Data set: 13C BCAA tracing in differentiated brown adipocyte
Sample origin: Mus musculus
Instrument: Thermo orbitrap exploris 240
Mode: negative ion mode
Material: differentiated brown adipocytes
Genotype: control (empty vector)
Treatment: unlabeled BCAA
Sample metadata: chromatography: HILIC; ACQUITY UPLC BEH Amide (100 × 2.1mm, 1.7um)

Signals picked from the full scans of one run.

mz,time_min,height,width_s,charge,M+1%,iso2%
103.0401,4.52,2.6e5,5,-,-,-
488.0918,4.52,9.0e4,4,-,-,-
298.0701,4.53,1.1e5,8,-,-,-
117.0194,4.53,1.0e5,38,-,-,-
216.9902,4.55,1.8e5,5,-,-,-
244.0262,4.55,1.4e5,7,-,-,-
189.9711,4.55,1.3e5,4,-,-,-
214.0156,4.56,1.8e5,5,-,-,-
434.9914,4.56,8.9e4,4,-,-,-
165.9816,4.56,8.8e4,4,-,-,-
197.0429,4.58,2.0e5,7,-,-,-
122.9758,4.58,1.4e5,15,-,-,-
284.0625,4.59,3.7e5,8,1,6,-
189.0405,4.59,3.4e5,3,-,-,-
257.0436,4.59,1.9e5,7,-,-,-
259.0404,4.59,8.0e4,7,-,-,-
177.9994,4.60,1.6e5,21,-,-,-
129.0194,4.60,1.3e5,16,-,-,-
124.9841,4.62,1.7e5,17,-,-,-
251.0747,4.62,1.5e5,16,-,-,-
174.0772,4.62,7.7e4,3,-,-,-
200.0613,4.63,4.2e5,4,-,-,-
202.0672,4.63,9.8e4,4,-,-,-
182.9887,4.63,9.2e4,43,-,-,-
123.9021,4.64,3.7e5,63,-,-,-
185.0432,4.64,2.7e5,3,-,-,-
134.8947,4.64,2.2e5,21,-,-,-
215.0538,4.64,1.4e5,3,-,-,-
94.9251,4.64,1.3e5,9,-,-,-
261.0294,4.64,9.5e4,3,-,-,-
164.0387,4.66,3.0e5,7,-,-,-
296.0737,4.66,1.7e5,7,-,-,-
281.0603,4.66,9.4e4,5,-,-,-
101.0244,4.67,1.1e6,15,1,5,-
253.0329,4.67,1.5e5,37,-,-,-
129.0306,4.67,1.5e5,6,-,-,-
599.3211,4.69,1.9e5,4,1,33,-
597.3052,4.70,2.9e5,5,1,27,-
134.0473,4.71,9.1e5,7,-,-,-
526.1657,4.71,7.8e5,7,1,27,4
197.0430,4.71,3.0e5,8,-,-,-
585.3051,4.71,1.5e5,5,1,32,-
127.0013,4.71,8.9e4,12,-,-,-
221.0124,4.73,1.0e6,3,-,-,-
242.0784,4.73,2.8e5,4,1,8,-
114.0197,4.73,2.1e5,19,-,-,-
73.0295,4.74,9.4e5,5,-,-,-
571.2895,4.74,2.0e5,4,1,27,-
90.0278,4.75,7.8e5,5,-,-,-
306.0582,4.75,3.8e5,5,1,10,-
328.0401,4.75,1.2e5,5,-,-,-
192.9586,4.77,1.1e5,16,-,-,-
155.0018,4.78,5.8e5,14,-,-,-
569.2737,4.78,1.1e5,4,-,-,-
217.0031,4.80,9.4e5,17,-,-,-
126.0197,4.80,1.5e5,8,-,-,-
299.0064,4.81,1.5e5,17,-,-,-
219.9776,4.81,1.3e5,21,-,-,-
229.0078,4.81,1.1e5,8,-,-,-
88.0040,4.84,1.3e5,3,-,-,-
185.0126,4.84,1.2e5,3,-,-,-
321.0917,4.85,4.1e5,3,-,-,-
305.0564,4.85,3.7e5,21,-,-,-
368.0515,4.85,2.3e5,12,1,10,-
194.9059,4.85,2.0e5,5,-,-,-
99.0064,4.87,1.0e5,12,-,-,-
116.9725,4.88,1.1e5,24,-,-,-
143.9915,4.89,1.0e5,20,-,-,-
155.0018,4.91,6.1e5,7,-,-,-
197.0430,4.91,6.1e5,12,-,-,-
341.0834,4.93,2.1e5,7,1,15,-
180.0415,4.93,8.7e4,5,-,-,-
190.0371,4.95,4.8e5,28,-,-,-
124.9841,4.95,1.5e5,6,-,-,-
202.0699,4.95,1.4e5,4,-,-,-
116.0354,4.95,1.3e5,5,-,-,-
147.0452,4.96,1.0e6,4,1,9,-
246.0749,4.96,5.5e5,7,1,13,-
87.0200,4.96,5.1e5,7,-,-,-
119.9470,4.96,3.3e5,20,-,-,-
351.1322,4.96,2.1e5,4,-,-,-
322.0612,4.96,1.8e5,8,1,17,-
309.0434,4.96,1.7e5,5,-,-,-
276.0661,4.96,1.5e5,15,-,-,-
275.0346,4.96,1.5e5,5,-,-,-
222.0303,4.96,1.5e5,8,-,-,-
293.1761,4.96,1.3e5,16,1,28,-
204.0641,4.96,1.3e5,6,-,-,-
260.0597,4.96,1.2e5,4,-,-,-
208.9346,4.96,1.1e5,5,-,-,-
262.0488,4.96,9.9e4,7,-,-,-
314.0651,4.96,9.3e4,7,-,-,-
162.0560,4.96,8.8e4,5,-,-,-
427.1187,4.96,7.8e4,4,-,-,-
171.1157,4.98,7.7e5,3,-,-,-
114.9364,4.98,6.0e5,12,-,-,-
197.0430,4.98,4.9e5,6,-,-,-
261.0414,4.98,4.6e5,4,-,-,-
344.1347,4.98,4.2e5,5,1,16,-
429.1544,4.98,3.6e5,3,-,-,-
125.9003,4.98,3.3e5,12,-,-,-
390.1432,4.98,2.9e5,3,-,-,-
324.0510,4.98,2.8e5,7,1,13,-
288.0604,4.98,2.7e5,4,-,-,-
116.9345,4.98,2.6e5,8,-,-,-
125.8992,4.98,2.5e5,11,-,-,-
294.0404,4.98,2.4e5,6,-,-,-
273.0665,4.98,2.3e5,5,-,-,-
336.0623,4.98,2.2e5,7,-,-,-
330.1160,4.98,2.0e5,4,-,-,-
224.0677,4.98,1.9e5,6,-,-,-
150.0157,4.98,1.8e5,7,-,-,-
526.1657,4.98,1.6e5,5,1,28,-
263.0384,4.98,1.6e5,3,-,-,-
213.0517,4.98,1.6e5,7,-,-,-
341.0322,4.98,1.5e5,4,-,-,-
321.0513,4.98,1.4e5,11,-,-,-
127.8974,4.98,1.3e5,11,-,-,-
319.0898,4.98,1.3e5,6,-,-,-
249.0493,4.98,1.3e5,9,1,16,-
214.8330,4.98,1.3e5,4,-,-,-
256.0941,4.98,1.3e5,4,-,-,-
212.8348,4.98,1.2e5,5,-,-,-
286.0506,4.98,1.1e5,6,-,-,-
227.0674,4.98,1.0e5,6,-,-,-
257.0437,4.98,1.0e5,6,-,-,-
297.0319,4.98,9.8e4,5,-,-,-
134.8648,4.98,9.2e4,23,-,-,-
277.0151,4.98,8.9e4,4,-,-,-
398.1234,4.98,8.5e4,5,-,-,-
130.0510,4.99,1.1e6,7,1,5,-
186.0456,4.99,6.8e5,8,-,-,-
256.0595,4.99,5.9e5,6,1,8,54
111.0201,4.99,4.5e5,5,-,-,-
179.0561,4.99,4.4e5,6,-,-,-
119.0350,4.99,4.0e5,4,-,-,-
221.0124,4.99,3.0e5,4,-,-,-
183.0159,4.99,2.0e5,5,-,-,-
325.0892,4.99,1.5e5,12,-,-,-
164.0657,4.99,1.1e5,3,-,-,-
195.0412,4.99,1.1e5,6,-,-,-
383.1458,4.99,1.0e5,3,-,-,-
123.9021,5.00,9.8e5,13,-,-,-
160.0616,5.00,9.2e5,3,1,6,-
155.0018,5.02,6.3e5,7,-,-,-
101.0244,5.03,5.8e5,5,-,-,-
160.0615,5.04,1.0e6,4,-,-,-
111.0200,5.04,4.0e5,3,-,-,-
119.0350,5.04,3.7e5,5,1,7,-
170.0239,5.04,1.8e5,12,-,-,-
92.9280,5.04,1.5e5,4,-,-,-
170.8332,5.04,9.4e4,4,-,-,-
383.1305,5.06,3.1e5,5,1,15,-
132.8679,5.06,1.9e5,14,-,-,-
258.0751,5.06,1.9e5,5,-,-,-
188.0455,5.06,1.7e5,10,-,-,-
201.0882,5.06,1.6e5,6,-,-,-
356.1114,5.06,1.5e5,4,-,-,-
86.0247,5.06,1.4e5,7,-,-,-
269.0881,5.06,9.9e4,5,-,-,-
283.1641,5.06,8.7e4,2,-,-,-
228.0645,5.06,8.3e4,4,-,-,-
223.7983,5.06,8.2e4,4,-,-,-
209.9492,5.06,7.8e4,7,-,-,-
179.0561,5.07,9.5e5,7,1,7,-
197.0430,5.07,6.0e5,7,1,6,-
212.0905,5.07,5.3e5,4,1,7,-
285.0941,5.07,4.7e5,4,1,10,-
282.0846,5.07,2.7e5,4,-,-,-
288.0768,5.07,2.6e5,5,1,12,-
310.1510,5.07,2.5e5,4,-,-,-
367.1051,5.07,1.8e5,9,1,14,-
113.0245,5.07,1.5e5,13,-,-,-
179.0382,5.07,1.5e5,31,-,-,-
143.0350,5.07,1.1e5,9,-,-,-
89.0265,5.07,1.1e5,4,-,-,-
222.0983,5.07,9.1e4,4,-,-,-
279.0836,5.09,5.1e5,6,1,9,-
111.0201,5.09,3.9e5,21,-,-,-
144.0303,5.09,2.3e5,8,-,-,-
161.0455,5.09,1.7e5,18,-,-,-
146.0282,5.09,1.2e5,5,-,-,-
116.9286,5.09,1.1e5,8,-,-,-
396.1508,5.09,1.1e5,3,-,-,-
161.0092,5.09,9.9e4,6,-,-,-
370.0796,5.09,9.7e4,5,-,-,-
185.0126,5.09,8.5e4,5,-,-,-
217.0031,5.10,1.1e6,8,-,-,-
146.0459,5.10,6.4e5,5,1,6,-
326.1097,5.10,1.3e5,6,-,-,-
135.0506,5.10,1.1e5,43,-,-,-
180.0336,5.10,9.0e4,3,-,-,-
330.1158,5.11,3.2e5,5,1,13,-
303.0966,5.11,2.1e5,3,-,-,-
192.9585,5.11,1.0e5,11,-,-,-
155.0018,5.13,7.0e5,7,-,-,-
119.0350,5.13,4.9e5,3,-,-,-
134.8947,5.13,2.4e5,11,-,-,-
92.9280,5.13,2.0e5,2,-,-,-
96.9698,5.13,1.6e5,13,-,-,-
